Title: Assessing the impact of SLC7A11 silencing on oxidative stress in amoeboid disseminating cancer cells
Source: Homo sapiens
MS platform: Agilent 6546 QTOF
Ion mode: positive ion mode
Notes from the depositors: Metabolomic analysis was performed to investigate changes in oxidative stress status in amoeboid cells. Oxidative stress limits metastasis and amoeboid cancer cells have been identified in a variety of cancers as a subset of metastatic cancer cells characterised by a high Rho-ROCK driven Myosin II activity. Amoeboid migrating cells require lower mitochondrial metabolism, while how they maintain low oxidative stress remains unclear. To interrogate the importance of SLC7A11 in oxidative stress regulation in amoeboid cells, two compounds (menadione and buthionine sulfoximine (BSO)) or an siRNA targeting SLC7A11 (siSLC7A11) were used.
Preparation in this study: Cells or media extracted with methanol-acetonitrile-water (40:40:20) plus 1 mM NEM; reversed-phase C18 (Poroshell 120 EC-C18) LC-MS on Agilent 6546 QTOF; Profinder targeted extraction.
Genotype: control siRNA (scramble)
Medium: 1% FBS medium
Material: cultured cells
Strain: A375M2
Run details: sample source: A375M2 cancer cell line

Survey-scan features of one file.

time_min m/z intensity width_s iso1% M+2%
5.83 340.846 4.8e3 64 - -
5.83 574.836 4.1e3 18 - -
5.83 830.729 3.8e3 128 - -
5.83 304.874 3.5e3 14 - -
5.83 352.873 3.3e3 71 - -
5.83 512.780 3.2e3 54 - -
5.83 333.850 2.8e3 12 - -
5.83 509.815 2.7e3 29 - -
5.85 220.944 3.6e3 6 - -
5.87 236.910 6.4e3 14 - -
5.87 510.828 6.0e3 14 - -
5.87 314.878 4.9e3 34 - -
5.87 940.748 3.1e3 88 - -
5.88 414.855 3.4e3 15 - -
5.88 396.873 2.7e3 10 - -
5.90 960.965 4.5e3 63 - -
5.90 478.807 4.5e3 115 - -
5.90 923.019 3.7e3 17 - -
5.90 868.678 3.6e3 83 - -
5.90 358.882 3.5e3 77 - -
5.90 516.808 3.1e3 19 - -
5.90 217.913 2.8e3 10 - -
5.95 764.786 5.5e3 93 - -
5.95 205.912 4.1e3 15 - -
5.95 156.919 3.8e3 42 - -
5.95 333.854 3.7e3 41 - -
5.95 642.748 3.2e3 15 - -
5.95 874.695 3.2e3 96 - -
5.97 306.890 3.1e3 38 - -
5.97 628.752 2.9e3 66 - -
5.97 462.833 2.8e3 21 - -
5.97 416.853 2.7e3 44 - -
6.00 510.826 5.4e3 84 - -
6.00 590.816 3.5e3 37 - -
6.00 432.824 3.1e3 14 - -
6.00 380.871 2.9e3 8 - -
6.02 654.769 6.0e3 55 - -
6.02 332.886 3.2e3 216 - -
6.02 280.863 2.8e3 109 - -
6.03 802.733 5.1e3 83 - -
6.03 375.907 4.8e3 12 - -
6.03 967.064 3.6e3 66 - -
6.03 616.827 3.3e3 16 - -
6.03 122.081 3.1e3 19 - -
6.03 862.663 2.9e3 79 - -
6.03 104.107 2.7e3 157 - -
6.03 430.825 2.6e3 25 - -
6.05 840.681 4.4e3 64 - -
6.05 612.779 3.3e3 13 - -
6.07 326.868 6.1e3 115 - -
6.07 764.774 3.3e3 7 - -
6.07 594.850 2.9e3 24 - -
6.08 868.671 4.1e3 10 - -
6.08 808.755 3.9e3 16 - -
6.08 398.884 3.7e3 17 - -
6.08 420.840 3.3e3 39 - -
6.08 862.675 3.1e3 20 - -
6.08 220.945 2.9e3 12 - -
6.08 890.662 2.7e3 50 - -
6.10 352.934 7.2e3 108 - -
6.10 356.883 3.6e3 13 - -
6.10 676.753 3.6e3 72 - -
6.10 516.810 2.7e3 74 - -
6.12 943.989 6.3e3 89 - -
6.12 392.884 4.4e3 123 - -
6.12 129.138 3.8e3 25 - -
6.12 116.931 2.9e3 17 - -
6.12 508.820 2.8e3 53 - -
6.12 484.827 2.6e3 26 - -
6.13 923.009 4.6e3 27 - -
6.13 572.848 3.7e3 8 - -
6.13 436.822 3.2e3 50 - -
6.13 112.112 2.8e3 34 - -
6.15 786.763 5.1e3 62 - -
6.15 394.874 4.0e3 37 - -
6.15 472.799 3.7e3 9 - -
6.15 332.833 3.3e3 17 - -
6.15 430.832 3.0e3 38 - -
6.17 518.796 4.1e3 50 - -
6.17 802.744 4.0e3 11 - -
6.17 574.835 2.8e3 81 - -
6.17 416.842 2.7e3 8 - -
6.18 978.700 4.4e3 19 - -
6.18 316.853 3.3e3 54 - -
6.18 1000.674 3.2e3 31 - -
6.18 572.864 2.9e3 5 - -
6.18 632.764 2.6e3 6 - -
6.20 676.753 3.5e3 42 - -
6.20 830.737 3.0e3 40 - -
6.20 246.945 2.9e3 26 - -
6.20 198.912 2.8e3 57 - -
6.20 1022.656 2.7e3 42 - -
6.20 1016.643 2.6e3 40 - -
6.22 392.888 3.2e3 20 - -
6.23 354.860 3.3e3 20 - -
6.23 274.897 2.7e3 16 - -
6.25 252.144 6.9e3 56 - -
6.25 780.759 4.5e3 9 - -
6.25 203.222 3.2e3 44 - -
6.25 868.664 2.9e3 25 - -
6.25 956.716 2.7e3 28 - -
6.27 550.870 4.8e3 88 - -
6.27 818.702 4.1e3 62 - -
6.27 306.886 3.0e3 15 - -
6.28 670.735 6.4e3 135 - -
6.28 302.901 3.8e3 14 - -
6.28 356.884 3.4e3 14 - -
6.28 852.713 3.2e3 54 - -
6.28 454.869 2.6e3 93 - -
6.30 440.860 6.9e3 200 - -
6.30 236.910 6.2e3 18 - -
6.30 978.687 3.2e3 27 - -
6.30 626.790 2.7e3 11 - -
6.30 421.835 2.6e3 24 - -
6.32 414.849 5.4e3 9 - -
6.32 356.892 4.3e3 105 - -
6.32 944.001 4.1e3 7 - -
6.32 388.840 2.8e3 37 - -
6.33 216.950 3.6e3 29 - -
6.33 524.813 2.7e3 57 - -
6.33 1022.667 2.7e3 11 - -
6.35 185.892 4.2e3 65 - -
6.35 372.884 2.8e3 29 - -
6.37 518.792 3.2e3 19 - -
6.38 632.796 5.5e3 7 - -
6.38 574.827 3.2e3 29 - -
6.38 604.810 3.0e3 8 - -
6.40 462.848 3.2e3 6 - -
6.40 960.976 2.7e3 28 - -
6.43 642.738 6.2e3 158 - -
6.43 112.112 3.0e3 16 - -
6.45 824.721 4.1e3 17 - -
6.45 409.854 3.7e3 18 - -
6.45 846.687 3.6e3 8 - -
6.47 472.797 3.5e3 25 - -
6.47 612.788 3.4e3 50 - -
6.47 334.864 3.2e3 64 - -
6.48 197.911 3.4e3 28 - -
6.50 567.929 4.6e3 10 - -
6.50 1000.671 2.8e3 38 - -
6.52 244.945 5.9e3 45 - -
6.52 332.857 4.5e3 58 - -
6.52 302.901 3.8e3 6 - -
6.52 808.748 3.3e3 15 - -
6.52 414.868 2.8e3 138 - -
6.52 759.864 2.6e3 20 - -
6.53 396.887 6.9e3 52 - -
6.53 550.864 3.3e3 7 - -
6.53 430.850 2.9e3 45 - -
6.55 396.891 7.3e3 24 - -
6.55 414.853 4.0e3 10 - -
6.55 572.849 3.2e3 8 - -
6.55 413.854 2.9e3 10 - -
6.55 222.906 2.6e3 25 - -
6.57 418.869 5.6e3 12 - -
6.57 923.011 3.9e3 20 - -
6.57 884.640 2.7e3 51 - -
6.58 676.754 3.4e3 10 - -
6.58 402.861 2.8e3 47 - -
6.60 846.696 4.1e3 62 - -
6.60 126.127 3.6e3 9 - -
6.60 594.846 3.1e3 16 - -
6.62 314.879 5.0e3 60 - -
6.62 340.846 4.8e3 17 - -
6.62 365.104 3.4e3 31 - -
6.62 626.788 3.2e3 11 - -
6.62 830.716 2.9e3 16 - -
6.63 236.910 6.3e3 31 - -
6.63 472.789 4.4e3 20 - -
6.63 616.820 3.1e3 20 - -
6.65 440.851 4.8e3 10 - -
6.65 616.812 2.9e3 18 - -
6.65 390.923 2.9e3 104 - -
6.67 786.752 3.2e3 15 - -
6.67 524.817 2.8e3 10 - -
6.67 551.958 2.7e3 20 - -
6.68 664.726 3.4e3 21 - -
6.68 313.884 3.0e3 44 - -
6.68 516.812 2.9e3 18 - -
6.68 897.873 2.7e3 14 - -
6.68 830.740 2.7e3 36 - -
6.68 324.911 2.6e3 47 - -
6.70 961.964 2.7e3 22 - -
6.72 396.898 6.4e3 39 - -
6.72 216.897 5.2e3 22 - -
6.72 654.777 4.6e3 10 - -
6.72 638.804 3.6e3 37 - -
6.72 868.678 3.1e3 64 - -
6.73 478.808 3.8e3 61 - -
6.73 546.794 3.1e3 48 - -
6.73 589.912 2.9e3 31 - -
6.73 432.821 2.9e3 40 - -
6.73 273.954 2.7e3 17 - -
6.73 405.846 2.7e3 61 - -
6.73 994.668 2.7e3 28 - -
6.75 356.883 3.2e3 39 - -
6.75 676.741 3.2e3 31 - -
6.75 612.779 3.2e3 16 - -
6.75 314.842 3.1e3 98 - -
6.75 258.917 3.0e3 109 - -
6.75 550.882 2.9e3 20 - -
6.75 392.888 2.9e3 28 - -
6.75 216.949 2.6e3 5 - -
6.77 321.874 4.6e3 8 - -
6.77 967.073 2.9e3 15 - -
6.78 246.944 3.8e3 16 - -
6.78 759.855 3.4e3 30 - -
6.78 401.864 2.6e3 35 - -
6.80 198.962 5.3e3 65 - -
6.80 742.807 3.9e3 29 - -
6.80 552.867 3.2e3 17 - -
6.80 436.824 3.2e3 20 - -
6.80 862.646 2.7e3 10 - -
6.82 529.983 5.5e3 31 - -
6.82 721.911 4.7e3 23 - -
6.82 466.778 4.3e3 11 - -
6.82 236.148 3.8e3 15 - -
6.82 296.864 3.1e3 28 - -
6.82 216.952 2.8e3 18 - -
6.82 629.898 2.7e3 18 - -
6.83 466.773 2.9e3 16 - -
6.83 574.840 2.8e3 15 - -
6.83 551.966 2.6e3 36 - -
6.85 292.931 6.7e3 4 - -
6.85 110.060 5.3e3 5 - -
6.85 119.035 5.3e3 24 - -
6.85 642.747 4.3e3 25 - -
6.85 428.037 4.0e3 5 - -
6.85 549.968 3.8e3 3 - -
6.85 152.070 3.4e3 9 - -
6.85 743.891 3.3e3 38 - -
6.85 198.073 3.2e3 9 - -
6.85 139.050 3.2e3 6 - -
6.85 128.070 3.1e3 21 - -
6.85 330.058 2.7e3 27 - -
6.87 225.084 6.7e3 4 - -
6.87 150.054 6.5e3 4 - -
6.87 255.095 6.1e3 6 - -
6.87 183.073 5.9e3 7 - -
6.87 153.063 5.1e3 3 - -
6.87 197.090 4.9e3 5 - -
6.87 195.074 4.6e3 6 - -
6.87 139.073 4.2e3 4 - -
6.87 227.100 4.2e3 4 - -
6.87 313.136 4.1e3 6 - -
6.87 239.100 3.9e3 22 - -
6.87 213.084 3.5e3 16 - -
6.87 299.121 3.3e3 6 - -
6.87 333.115 3.1e3 6 - -
6.87 150.077 2.9e3 6 - -
6.87 261.095 2.8e3 4 - -
6.88 242.099 6.0e3 13 - -
6.88 258.094 3.2e3 6 - -
6.88 296.120 2.7e3 5 - -
6.90 121.039 5.6e3 7 - -
6.90 266.927 5.3e3 123 - -
6.90 344.058 3.4e3 4 - -
6.92 236.887 3.4e3 49 - -
6.93 123.044 5.3e3 4 - -
6.93 241.115 2.8e3 10 - -
6.93 868.665 2.7e3 13 - -
6.93 282.106 2.6e3 13 - -
6.95 550.880 3.3e3 6 - -
6.95 304.875 3.2e3 8 - -
6.95 118.067 3.1e3 10 - -
6.95 391.885 2.6e3 30 - -
6.97 764.787 4.6e3 11 - -
6.97 171.149 4.2e3 6 - -
6.97 616.815 3.3e3 63 - -
6.97 692.722 2.7e3 68 - -
6.98 588.843 3.6e3 12 - -
6.98 642.752 3.1e3 6 - -
6.98 416.840 2.8e3 30 - -
7.00 244.201 4.8e3 5 - -
7.00 107.962 2.9e3 10 - -
7.00 472.799 2.7e3 9 - -
7.02 294.105 6.6e3 5 - -
7.02 209.090 4.7e3 6 - -
7.02 272.123 4.7e3 4 - -
7.02 137.065 3.2e3 20 - -
7.02 959.985 3.0e3 10 - -
7.02 204.159 3.0e3 14 - -
7.02 136.070 2.9e3 7 - -
7.03 313.884 3.1e3 33 - -
7.03 388.839 3.0e3 48 - -
7.03 420.841 3.0e3 36 - -
7.03 430.824 2.8e3 26 - -
7.05 252.109 3.1e3 4 - -
7.05 852.710 3.0e3 38 - -
7.05 632.802 2.9e3 22 - -
7.05 786.777 2.9e3 25 - -
7.07 824.722 3.9e3 26 - -
7.08 152.056 4.9e3 13 - -
7.08 472.791 4.6e3 18 - -
7.08 188.091 2.9e3 10 - -
7.08 960.964 2.8e3 23 - -
7.08 255.094 2.7e3 5 - -
7.08 594.846 2.7e3 18 - -
7.08 509.815 2.6e3 28 - -
7.10 440.854 5.1e3 19 - -
7.10 235.119 4.2e3 5 - -
7.10 268.916 3.6e3 93 - -
7.10 676.758 3.0e3 20 - -
7.12 507.998 3.6e3 11 - -
7.12 107.049 3.4e3 4 - -
7.13 135.043 6.1e3 6 - -
7.13 572.850 3.9e3 33 - -
7.15 824.715 4.3e3 63 - -
7.15 742.810 3.2e3 37 - -
7.15 376.909 3.1e3 12 - -
7.15 430.833 3.0e3 11 - -
7.15 211.105 2.9e3 22 - -
7.17 414.856 3.4e3 29 - -
7.17 748.814 2.9e3 51 - -
7.18 421.833 2.7e3 25 - -
7.20 670.727 3.9e3 7 - -
7.20 102.932 3.6e3 465 - -
7.20 132.102 3.4e3 14 - -
7.20 215.088 3.4e3 30 - -
7.20 160.181 3.3e3 63 - -
7.22 642.744 5.2e3 5 - -
7.22 418.867 4.9e3 10 - -
7.22 394.872 4.3e3 40 - -
7.22 780.761 3.2e3 17 - -
7.22 698.734 3.0e3 25 - -
7.22 156.138 2.9e3 19 - -
7.22 434.861 2.9e3 10 - -
7.25 432.820 3.4e3 49 - -
7.27 200.900 5.5e3 62 - -
7.27 388.243 3.5e3 4 - -
7.27 332.859 3.1e3 12 - -
7.27 566.863 2.6e3 10 - -
7.28 318.965 6.1e3 11 - -
7.28 356.911 3.6e3 10 - -
7.28 119.946 2.7e3 22 - -
7.30 550.873 3.9e3 12 - -
7.30 340.946 3.9e3 10 - -
7.30 808.758 3.5e3 28 - -
7.30 236.887 2.6e3 26 - -
7.32 109.005 6.8e3 13 - -
7.32 414.848 6.4e3 21 - -
7.32 205.042 3.1e3 14 - -
7.32 884.644 2.8e3 61 - -
7.33 380.871 3.7e3 23 - -
7.33 840.681 3.3e3 69 - -
7.35 510.825 3.8e3 53 - -
7.35 261.948 2.8e3 18 - -
7.35 868.680 2.8e3 38 - -
7.37 173.078 5.1e3 11 - -
7.37 510.830 4.1e3 12 - -
7.37 356.887 2.9e3 20 - -
7.38 670.735 4.9e3 97 - -
7.38 664.718 3.7e3 47 - -
7.38 572.853 3.2e3 5 - -
7.38 868.679 2.9e3 50 - -
7.38 119.448 2.6e3 51 - -
7.40 182.927 5.0e3 49 - -
7.40 808.746 4.3e3 65 - -
7.40 786.768 3.9e3 41 - -
7.40 298.881 3.8e3 35 - -
7.40 478.810 3.6e3 7 - -
7.40 512.778 3.0e3 59 - -
7.40 135.043 2.7e3 15 - -
7.42 247.074 4.9e3 5 - -
7.42 201.069 4.4e3 9 - -
7.42 676.750 4.3e3 113 - -
7.42 172.096 4.2e3 19 - -
7.42 230.048 4.1e3 4 - -
7.42 518.787 3.0e3 17 - -
7.42 164.092 2.8e3 7 - -
7.42 840.688 2.8e3 80 - -
7.43 394.840 5.3e3 21 - -
7.43 241.117 5.3e3 4 - -
7.43 263.099 4.8e3 5 - -
7.43 594.848 3.0e3 8 - -
7.43 376.911 2.7e3 6 - -
7.43 338.883 2.7e3 35 - -
7.45 824.728 3.4e3 7 - -
7.45 818.698 3.3e3 62 - -
7.50 396.886 6.1e3 28 - -
7.50 922.011 5.6e3 8 44 -
7.50 240.968 3.7e3 60 - -
7.50 808.756 3.4e3 18 - -
7.50 436.832 2.8e3 8 - -
7.52 472.796 4.5e3 13 - -
7.52 256.115 3.1e3 16 - -
7.52 1060.609 3.0e3 6 - -
7.52 852.708 2.7e3 43 - -
7.53 202.106 3.6e3 13 - -
7.53 198.911 3.5e3 5 - -
7.53 134.923 2.8e3 100 - -
7.55 396.898 6.5e3 28 - -
7.55 802.735 4.4e3 43 - -
7.55 466.777 3.5e3 47 - -
7.55 306.889 2.8e3 46 - -
7.57 235.074 5.5e3 4 - -
7.57 824.701 3.3e3 12 - -
7.57 676.760 2.7e3 11 - -
7.58 654.777 3.2e3 10 - -
7.58 391.884 2.9e3 24 - -
